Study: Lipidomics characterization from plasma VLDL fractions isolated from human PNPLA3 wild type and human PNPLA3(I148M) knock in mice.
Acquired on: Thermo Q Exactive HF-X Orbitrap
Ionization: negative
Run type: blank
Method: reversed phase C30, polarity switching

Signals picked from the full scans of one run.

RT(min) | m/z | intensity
7.71 | 313.0725 | 8.4e4
7.72 | 251.0917 | 1.2e5
7.72 | 226.9655 | 1.0e5
7.72 | 353.9548 | 9.4e4
7.72 | 522.9100 | 8.6e4
7.75 | 670.8386 | 1.3e5
7.77 | 815.6055 | 9.9e4
7.78 | 331.9732 | 1.3e5
7.81 | 770.9617 | 9.7e4
7.83 | 688.9578 | 9.3e4
7.86 | 1105.9699 | 1.7e5
7.86 | 1367.9803 | 1.2e5
7.86 | 248.8260 | 1.1e5
7.86 | 466.9449 | 1.1e5
7.87 | 1505.9435 | 2.3e5
7.87 | 209.0455 | 1.5e5
7.87 | 494.8530 | 9.5e4
7.87 | 384.0816 | 9.2e4
7.87 | 1834.9382 | 9.0e4
7.89 | 249.2196 | 1.8e5
7.90 | 239.1295 | 8.5e4
7.91 | 347.8754 | 8.6e4
7.93 | 248.9368 | 1.7e5
7.93 | 249.0099 | 1.7e5
7.93 | 250.1598 | 1.2e5
7.96 | 396.8917 | 1.1e5
7.96 | 376.0681 | 9.3e4
7.97 | 249.9639 | 1.1e5
7.97 | 426.8866 | 8.6e4
7.99 | 226.9656 | 8.8e4
8.00 | 248.8269 | 1.2e5
8.00 | 644.9613 | 1.0e5
8.03 | 401.0882 | 2.0e5
8.03 | 249.9638 | 1.1e5
8.05 | 233.1543 | 9.8e4
8.08 | 224.8527 | 1.6e5
8.08 | 295.0362 | 9.7e4
8.08 | 244.1139 | 9.1e4
8.09 | 371.8764 | 9.9e4
8.09 | 346.8600 | 9.1e4
8.09 | 586.8381 | 8.6e4
8.11 | 1767.9486 | 2.3e5
8.11 | 1867.9318 | 1.8e5
8.11 | 232.9319 | 1.5e5
8.11 | 235.9193 | 9.1e4
8.11 | 248.7756 | 9.0e4
8.11 | 1166.9935 | 8.3e4
8.16 | 467.4478 | 1.0e5
8.18 | 576.8826 | 1.0e5
8.19 | 642.8071 | 1.2e5
8.19 | 249.9637 | 1.1e5
8.21 | 335.9939 | 2.8e5
8.21 | 362.8761 | 1.5e5
8.21 | 250.9806 | 1.2e5
8.22 | 249.0142 | 1.3e5
8.22 | 248.8298 | 1.0e5
8.22 | 249.4391 | 8.5e4
8.27 | 335.0518 | 9.7e4
8.28 | 773.6433 | 1.4e5
8.28 | 304.9145 | 9.4e4
8.30 | 540.9243 | 1.0e5
8.33 | 249.9638 | 1.2e5
8.34 | 248.8273 | 1.2e5
8.34 | 736.5869 | 1.0e5
8.34 | 226.9655 | 9.6e4
8.34 | 668.8427 | 8.7e4
8.36 | 249.0098 | 1.9e5
8.36 | 224.8538 | 1.5e5
8.36 | 242.1765 | 1.3e5
8.36 | 221.0819 | 8.6e4
8.38 | 439.4162 | 9.0e4
8.47 | 688.9584 | 9.2e4
8.50 | 347.8760 | 9.3e4
8.52 | 248.8272 | 1.1e5
8.52 | 249.0143 | 1.0e5
8.52 | 262.9896 | 9.4e4
8.52 | 384.9484 | 8.3e4
8.52 | 225.9081 | 8.3e4
8.53 | 571.8937 | 8.4e4
8.55 | 249.9638 | 1.5e5
8.55 | 396.8919 | 9.8e4
8.56 | 1867.9460 | 1.1e5
8.56 | 1834.9400 | 9.7e4
8.56 | 239.0672 | 8.7e4
8.56 | 763.6067 | 8.3e4
8.58 | 485.4208 | 9.5e4
8.58 | 239.1296 | 8.7e4
8.59 | 249.2198 | 2.0e5
8.59 | 376.0681 | 1.0e5
8.62 | 295.0362 | 9.2e4
8.62 | 644.9619 | 9.1e4
8.65 | 208.0726 | 9.0e4
8.65 | 346.8599 | 8.4e4
8.66 | 249.0233 | 1.6e5
8.68 | 1333.9712 | 1.5e5
8.68 | 588.8362 | 8.9e4
8.68 | 1367.9822 | 8.8e4
8.69 | 1734.9484 | 1.2e5
8.72 | 688.9592 | 9.0e4
8.75 | 251.0918 | 8.6e4
8.77 | 1166.9917 | 9.8e4
8.77 | 638.8139 | 8.6e4
8.77 | 317.0826 | 8.4e4
8.78 | 236.9299 | 2.1e5
8.78 | 335.9931 | 1.8e5
8.78 | 250.9808 | 1.7e5
8.78 | 299.9191 | 1.0e5
8.83 | 1433.9646 | 2.1e5
8.83 | 304.9142 | 1.0e5
8.83 | 634.8801 | 8.7e4
8.84 | 313.0721 | 9.1e4
8.86 | 209.0454 | 1.2e5
8.87 | 248.9368 | 2.0e5
8.87 | 249.2126 | 1.8e5
8.88 | 362.8763 | 1.0e5
8.88 | 644.9621 | 9.2e4
8.88 | 229.0509 | 8.6e4
8.88 | 528.4701 | 8.5e4
8.88 | 514.8942 | 8.3e4
8.90 | 1534.9600 | 1.5e5
8.90 | 1405.9484 | 1.1e5
8.90 | 1205.9603 | 1.1e5
8.90 | 1105.9699 | 8.8e4
8.90 | 384.9485 | 8.7e4
8.91 | 642.8077 | 1.2e5
8.93 | 272.0509 | 1.2e5
8.93 | 249.9637 | 1.0e5
8.94 | 439.4162 | 8.8e4
8.97 | 249.0232 | 1.5e5
8.97 | 1966.9300 | 1.2e5
9.00 | 349.8741 | 1.0e5
9.00 | 212.8818 | 9.8e4
9.02 | 249.9637 | 1.1e5
9.02 | 313.0722 | 9.9e4
9.03 | 224.8565 | 1.2e5
9.03 | 251.0917 | 1.1e5
9.03 | 452.9234 | 9.9e4
9.03 | 497.4398 | 8.2e4
9.06 | 616.8705 | 1.1e5
9.08 | 484.4464 | 9.8e4
9.08 | 359.1084 | 8.4e4
9.09 | 248.9363 | 1.6e5
9.15 | 576.8827 | 8.8e4
9.16 | 224.8515 | 1.3e5
9.16 | 249.9639 | 1.2e5
9.16 | 492.8559 | 9.8e4
9.18 | 295.0361 | 8.6e4
9.19 | 248.7754 | 1.8e5
9.19 | 840.9466 | 8.5e4
9.21 | 249.1748 | 1.5e5
9.21 | 222.8783 | 1.3e5
9.21 | 1405.9473 | 1.3e5
9.21 | 229.0082 | 9.2e4
9.21 | 497.4591 | 8.9e4
9.22 | 299.9190 | 8.8e4
9.24 | 249.0143 | 9.2e4
9.27 | 249.9638 | 1.1e5
9.27 | 466.9446 | 8.5e4
9.28 | 335.0517 | 1.3e5
9.30 | 249.1181 | 1.4e5
9.31 | 1734.9474 | 1.7e5
9.33 | 467.4474 | 1.2e5
9.33 | 1834.9403 | 1.1e5
9.33 | 456.8979 | 9.2e4
9.33 | 372.1139 | 9.1e4
9.34 | 495.4786 | 8.4e4
9.34 | 212.8817 | 8.3e4
9.37 | 249.1169 | 1.1e5
9.37 | 1205.9620 | 1.1e5
9.37 | 500.4395 | 9.2e4
9.39 | 249.0099 | 1.6e5
9.39 | 282.9428 | 1.2e5
9.39 | 244.1140 | 1.0e5
9.42 | 481.4635 | 1.2e5
9.43 | 1933.9303 | 1.3e5
9.45 | 688.9580 | 8.6e4
9.46 | 249.1747 | 1.2e5
9.46 | 469.4270 | 8.3e4
9.48 | 401.0883 | 1.7e5
9.48 | 313.0722 | 9.9e4
9.48 | 250.9805 | 8.9e4
9.48 | 239.1295 | 8.4e4
9.49 | 253.1446 | 1.3e5
9.51 | 602.8539 | 8.7e4
9.52 | 743.5957 | 9.3e4
9.52 | 1505.9417 | 8.4e4
9.54 | 249.9640 | 1.2e5
9.54 | 396.8917 | 1.1e5
9.54 | 222.8784 | 8.9e4
9.55 | 224.8549 | 1.6e5
9.57 | 424.8887 | 1.5e5
9.57 | 1767.9545 | 1.3e5
9.57 | 210.8838 | 1.3e5
9.57 | 1367.9835 | 8.6e4
9.58 | 248.9324 | 1.4e5
9.58 | 248.8267 | 1.1e5
9.58 | 362.8761 | 9.5e4
9.60 | 500.4395 | 1.0e5
9.60 | 384.9485 | 9.8e4
9.60 | 590.8987 | 9.4e4
9.60 | 762.6032 | 8.9e4
9.60 | 495.4787 | 8.2e4
9.61 | 249.0233 | 1.5e5
9.61 | 304.9145 | 1.0e5
9.63 | 248.8307 | 1.3e5
9.63 | 208.0726 | 9.0e4
9.64 | 371.8763 | 8.3e4
9.68 | 1834.9420 | 9.4e4
9.70 | 1933.9291 | 1.3e5
9.70 | 1065.9957 | 1.1e5
9.70 | 259.9359 | 8.9e4
9.71 | 224.8527 | 1.6e5
9.73 | 467.4479 | 1.1e5
9.73 | 642.8078 | 1.0e5
9.74 | 610.8429 | 9.4e4
9.76 | 652.8292 | 1.3e5
9.76 | 634.8811 | 9.0e4
9.77 | 244.1139 | 8.6e4
9.79 | 249.1187 | 1.2e5
9.79 | 359.1084 | 8.3e4
9.80 | 1205.9615 | 1.4e5
9.80 | 249.1179 | 1.1e5
9.83 | 249.2195 | 1.7e5
9.83 | 248.9366 | 1.5e5
9.83 | 248.9325 | 1.2e5
9.83 | 346.8600 | 9.6e4
9.85 | 249.2132 | 1.6e5
9.85 | 452.9234 | 9.5e4
9.85 | 583.5310 | 8.5e4
9.86 | 242.1766 | 9.9e4
9.89 | 325.1844 | 1.6e5
9.89 | 282.9428 | 1.4e5
9.89 | 425.4004 | 8.7e4
9.90 | 248.7757 | 1.4e5
9.90 | 250.9805 | 1.2e5
9.90 | 247.7955 | 1.1e5
9.90 | 762.6030 | 1.1e5
9.90 | 314.0218 | 8.3e4
9.92 | 250.1598 | 1.3e5
9.93 | 249.9639 | 1.2e5
9.93 | 249.1746 | 1.1e5
9.93 | 1834.9414 | 9.3e4
9.98 | 224.8514 | 1.2e5
9.98 | 396.8916 | 1.1e5
9.98 | 509.4939 | 8.2e4
10.01 | 534.9320 | 9.7e4
10.02 | 1833.9369 | 2.5e5
10.02 | 243.0605 | 1.0e5
10.04 | 469.4271 | 1.2e5
10.04 | 525.4709 | 1.1e5
10.04 | 371.8761 | 9.1e4
10.04 | 594.9635 | 8.8e4
10.05 | 224.8543 | 1.7e5
10.05 | 236.9299 | 1.1e5
10.05 | 346.9974 | 9.7e4
10.05 | 314.0220 | 8.7e4
10.07 | 249.0100 | 1.9e5
10.07 | 299.9189 | 8.9e4
10.08 | 567.5375 | 8.9e4
10.10 | 249.2200 | 1.4e5
10.13 | 550.9454 | 1.0e5
10.14 | 688.9578 | 1.0e5
10.15 | 249.9639 | 1.3e5
10.17 | 335.9929 | 9.1e4
10.18 | 500.9071 | 9.2e4
10.18 | 346.8603 | 9.0e4
10.20 | 1767.9531 | 1.2e5
10.20 | 335.0519 | 1.1e5
10.21 | 703.5913 | 1.0e5
10.21 | 513.4519 | 9.2e4
10.21 | 212.8817 | 9.1e4
10.21 | 610.8433 | 9.0e4
10.23 | 208.0726 | 1.0e5
10.23 | 249.1749 | 9.2e4
10.24 | 249.2192 | 1.6e5
10.24 | 248.7754 | 1.4e5
10.27 | 248.9385 | 2.8e5
10.27 | 1966.9256 | 1.2e5
10.30 | 509.4943 | 8.9e4
10.32 | 249.9638 | 1.3e5
10.32 | 372.1141 | 9.9e4
10.33 | 513.4517 | 1.1e5
10.33 | 512.4776 | 8.4e4
10.35 | 359.1081 | 9.1e4
10.35 | 567.5363 | 8.9e4
10.36 | 1933.9270 | 1.7e5
10.36 | 259.9360 | 1.1e5
10.36 | 602.8538 | 9.4e4
10.36 | 658.8200 | 9.0e4
10.38 | 691.5562 | 9.1e4
10.38 | 1205.9621 | 9.0e4
10.39 | 239.1294 | 9.0e4
10.40 | 209.0455 | 1.2e5
10.40 | 248.9327 | 1.1e5
10.40 | 756.9457 | 9.4e4
10.45 | 500.9069 | 9.6e4
10.45 | 743.5957 | 9.1e4
10.45 | 505.1149 | 8.4e4
10.46 | 446.9064 | 1.3e5
10.46 | 249.9639 | 1.0e5
10.46 | 295.0361 | 9.4e4
10.49 | 249.1742 | 9.2e4
10.49 | 644.9617 | 9.0e4
10.51 | 770.5759 | 9.2e4
10.52 | 425.4005 | 1.1e5
10.54 | 249.9638 | 1.4e5
10.54 | 372.1139 | 1.0e5
10.54 | 466.9446 | 8.3e4
10.55 | 769.5723 | 2.1e5
10.55 | 540.8578 | 1.1e5
10.57 | 652.8279 | 9.8e4
10.57 | 1966.9156 | 9.2e4
10.58 | 249.0515 | 2.8e5
10.58 | 500.9064 | 9.5e4
10.60 | 1166.9928 | 9.0e4
10.61 | 248.9372 | 2.3e5
10.61 | 210.8838 | 1.1e5
10.62 | 224.8518 | 1.4e5
10.62 | 424.8888 | 1.2e5
10.62 | 248.8311 | 1.1e5
10.64 | 312.9194 | 1.7e5
10.65 | 562.8747 | 2.8e5
10.65 | 248.7757 | 1.2e5
10.65 | 249.9634 | 1.1e5
10.65 | 335.9928 | 1.1e5
10.67 | 457.3888 | 1.1e5
10.67 | 492.8564 | 9.1e4
10.68 | 793.6298 | 8.2e4
10.70 | 1966.9333 | 1.3e5
10.70 | 688.9580 | 1.1e5
10.70 | 249.4391 | 1.1e5
10.70 | 550.9454 | 9.6e4
10.70 | 920.9513 | 9.5e4
10.71 | 610.8426 | 1.1e5
10.71 | 534.9310 | 8.5e4
10.73 | 242.1765 | 1.1e5
10.73 | 1434.9673 | 9.8e4
10.73 | 1405.9450 | 9.5e4
10.76 | 540.9239 | 1.3e5
10.76 | 456.8983 | 1.0e5
10.76 | 212.8818 | 8.3e4
10.77 | 1534.9568 | 1.3e5
10.77 | 249.1179 | 1.2e5
10.77 | 484.9550 | 1.2e5
10.77 | 425.4005 | 1.1e5
10.77 | 313.0723 | 9.5e4
10.77 | 642.8076 | 8.6e4
10.79 | 224.8550 | 1.6e5
10.80 | 624.8600 | 1.3e5
10.80 | 250.9806 | 1.2e5
10.80 | 424.8888 | 1.0e5
10.82 | 247.7955 | 1.2e5
10.82 | 552.9426 | 9.0e4
10.85 | 249.0096 | 2.3e5
10.85 | 249.2130 | 1.6e5
10.85 | 1305.9547 | 9.6e4
10.86 | 411.3849 | 1.2e5
10.86 | 233.1543 | 9.3e4
10.87 | 727.6005 | 1.6e5
10.87 | 259.9360 | 1.0e5
10.89 | 770.9622 | 9.4e4
10.89 | 590.8979 | 9.2e4
10.90 | 236.9299 | 1.1e5
10.90 | 506.8725 | 8.4e4
10.93 | 401.0880 | 2.4e5
10.93 | 505.1142 | 1.4e5
10.93 | 384.0815 | 1.1e5
10.93 | 458.8944 | 8.5e4
10.95 | 209.0454 | 1.4e5
10.96 | 249.9639 | 1.4e5
10.98 | 294.9537 | 1.5e5
10.98 | 362.9410 | 8.5e4
10.99 | 248.9369 | 1.9e5
10.99 | 794.9513 | 1.2e5
10.99 | 274.9136 | 8.3e4
11.01 | 353.9548 | 1.1e5
11.02 | 304.9143 | 9.8e4
11.05 | 762.6033 | 8.4e4
11.10 | 362.8761 | 8.3e4
11.11 | 313.0723 | 1.4e5
11.11 | 335.9927 | 9.0e4
11.13 | 248.9067 | 2.6e5
11.13 | 239.1294 | 9.7e4
11.16 | 229.0504 | 9.3e4
11.17 | 248.7306 | 2.9e5
11.17 | 249.2129 | 1.8e5
11.17 | 1767.9546 | 9.0e4
11.22 | 610.8427 | 1.0e5
11.25 | 1534.9591 | 8.3e4
11.26 | 359.1081 | 8.4e4
11.28 | 362.9413 | 8.2e4
11.31 | 203.0600 | 9.3e4
11.31 | 314.9092 | 9.2e4
11.35 | 245.9890 | 1.5e5
11.35 | 1767.9493 | 1.4e5
11.35 | 335.9927 | 8.4e4
11.36 | 1933.9256 | 1.1e5
11.36 | 536.8640 | 1.1e5
11.38 | 248.8279 | 1.2e5
11.38 | 1834.9339 | 1.2e5
